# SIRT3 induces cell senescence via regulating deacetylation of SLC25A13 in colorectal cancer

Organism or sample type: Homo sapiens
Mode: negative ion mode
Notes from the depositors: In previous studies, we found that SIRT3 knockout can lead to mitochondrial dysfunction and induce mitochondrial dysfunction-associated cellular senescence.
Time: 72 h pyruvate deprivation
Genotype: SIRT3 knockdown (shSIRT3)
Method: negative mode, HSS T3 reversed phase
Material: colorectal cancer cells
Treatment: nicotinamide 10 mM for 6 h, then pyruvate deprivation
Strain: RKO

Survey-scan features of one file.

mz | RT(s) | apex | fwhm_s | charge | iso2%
163.927 | 339 | 2.6e5 | 235 | - | -
112.984 | 340 | 1.3e6 | 31 | - | -
262.129 | 340 | 3.2e5 | 45 | - | -
305.044 | 340 | 2.2e5 | 59 | - | -
242.886 | 344 | 1.7e5 | 51 | - | -
117.017 | 346 | 1.6e6 | 30 | - | -
207.835 | 348 | 3.0e5 | 53 | - | -
186.896 | 348 | 2.2e5 | 150 | - | -
197.806 | 348 | 1.6e5 | 29 | - | -
168.885 | 349 | 2.2e5 | 99 | - | -
212.883 | 349 | 1.9e5 | 110 | - | -
362.874 | 351 | 4.4e5 | 247 | - | -
338.829 | 351 | 2.1e5 | 157 | - | -
216.875 | 356 | 8.4e5 | 150 | - | -
243.898 | 356 | 6.2e5 | 105 | - | -
117.017 | 357 | 1.4e6 | 5 | - | -
96.968 | 357 | 1.3e6 | 32 | - | -
188.932 | 359 | 8.6e5 | 244 | - | -
221.901 | 360 | 1.3e6 | 241 | - | -
320.885 | 360 | 2.3e5 | 119 | - | -
122.031 | 360 | 1.8e5 | 267 | - | -
229.936 | 361 | 2.6e5 | 242 | - | -
274.858 | 361 | 2.4e5 | 155 | - | -
101.023 | 362 | 2.0e6 | 95 | - | -
134.045 | 362 | 1.8e6 | 7 | - | -
123.945 | 362 | 1.5e6 | 245 | - | -
469.779 | 362 | 1.7e5 | 25 | - | -
112.984 | 363 | 1.4e6 | 64 | - | -
205.838 | 364 | 3.1e5 | 31 | - | -
245.894 | 365 | 2.3e5 | 104 | - | -
372.078 | 368 | 3.0e5 | 20 | - | -
160.060 | 369 | 2.7e5 | 35 | - | -
382.008 | 370 | 9.7e5 | 21 | 1 | -
427.005 | 371 | 2.7e5 | 23 | 1 | -
345.079 | 372 | 4.4e5 | 19 | - | -
430.013 | 372 | 2.0e5 | 21 | - | -
117.017 | 379 | 1.5e6 | 21 | - | -
92.927 | 382 | 2.9e5 | 242 | - | -
134.045 | 385 | 1.8e6 | 26 | - | -
484.787 | 385 | 2.8e5 | 124 | - | -
383.113 | 387 | 1.7e6 | 18 | 1 | 5
224.907 | 387 | 1.4e6 | 148 | - | -
252.915 | 387 | 5.4e5 | 239 | - | -
483.037 | 387 | 2.6e5 | 19 | - | -
239.902 | 387 | 2.4e5 | 117 | - | -
144.941 | 387 | 2.3e5 | 239 | - | -
355.848 | 387 | 2.1e5 | 147 | - | -
101.023 | 388 | 1.9e6 | 21 | - | -
321.048 | 388 | 9.7e5 | 75 | - | -
324.845 | 388 | 3.8e5 | 150 | - | -
554.717 | 388 | 1.5e5 | 80 | - | -
348.858 | 389 | 7.5e5 | 242 | - | -
311.851 | 389 | 3.0e5 | 152 | - | -
399.108 | 389 | 1.8e5 | 20 | - | -
186.932 | 390 | 1.5e5 | 232 | - | -
134.045 | 394 | 1.7e6 | 10 | - | -
117.017 | 394 | 1.6e6 | 39 | - | -
157.049 | 394 | 3.2e5 | 316 | - | -
325.853 | 397 | 3.1e5 | 143 | - | -
371.988 | 398 | 4.4e5 | 27 | 1 | -
290.062 | 400 | 4.5e5 | 29 | - | -
101.923 | 401 | 1.9e5 | 138 | - | -
263.043 | 402 | 2.0e5 | 27 | - | -
134.045 | 403 | 1.9e6 | 13 | - | -
199.096 | 403 | 1.7e5 | 143 | - | -
134.893 | 406 | 4.1e5 | 240 | - | -
338.858 | 407 | 1.2e6 | 154 | 1 | -
242.066 | 407 | 1.2e6 | 24 | - | -
441.785 | 407 | 2.6e5 | 101 | - | -
226.908 | 407 | 2.2e5 | 141 | - | -
350.837 | 407 | 1.5e5 | 129 | - | -
321.871 | 409 | 4.2e5 | 151 | - | -
352.852 | 410 | 1.1e6 | 153 | - | -
159.028 | 410 | 2.2e5 | 146 | - | -
341.834 | 410 | 1.6e5 | 152 | - | -
349.866 | 411 | 6.6e5 | 153 | - | -
498.782 | 411 | 4.3e5 | 150 | - | -
337.860 | 411 | 2.8e5 | 150 | - | -
160.891 | 411 | 2.2e5 | 85 | - | -
494.788 | 411 | 2.1e5 | 139 | - | -
104.926 | 412 | 6.4e5 | 236 | - | -
115.919 | 412 | 5.0e5 | 247 | - | -
278.852 | 412 | 2.4e5 | 108 | - | -
145.929 | 412 | 1.9e5 | 154 | - | -
192.931 | 412 | 1.8e5 | 153 | - | -
194.923 | 413 | 6.9e5 | 256 | - | -
189.930 | 413 | 6.3e5 | 284 | - | -
482.787 | 413 | 3.0e5 | 118 | 1 | -
119.913 | 413 | 2.8e5 | 114 | - | -
323.871 | 413 | 1.8e5 | 134 | - | -
156.893 | 413 | 1.6e5 | 151 | - | -
279.860 | 416 | 2.1e5 | 151 | - | -
112.050 | 416 | 2.0e5 | 141 | - | -
118.898 | 417 | 3.4e5 | 243 | - | -
224.920 | 418 | 4.8e5 | 146 | - | -
453.784 | 418 | 3.7e5 | 121 | - | -
171.909 | 418 | 2.5e5 | 118 | - | -
101.023 | 419 | 2.0e6 | 43 | - | -
102.947 | 419 | 7.3e5 | 242 | - | -
105.934 | 419 | 5.8e5 | 181 | - | -
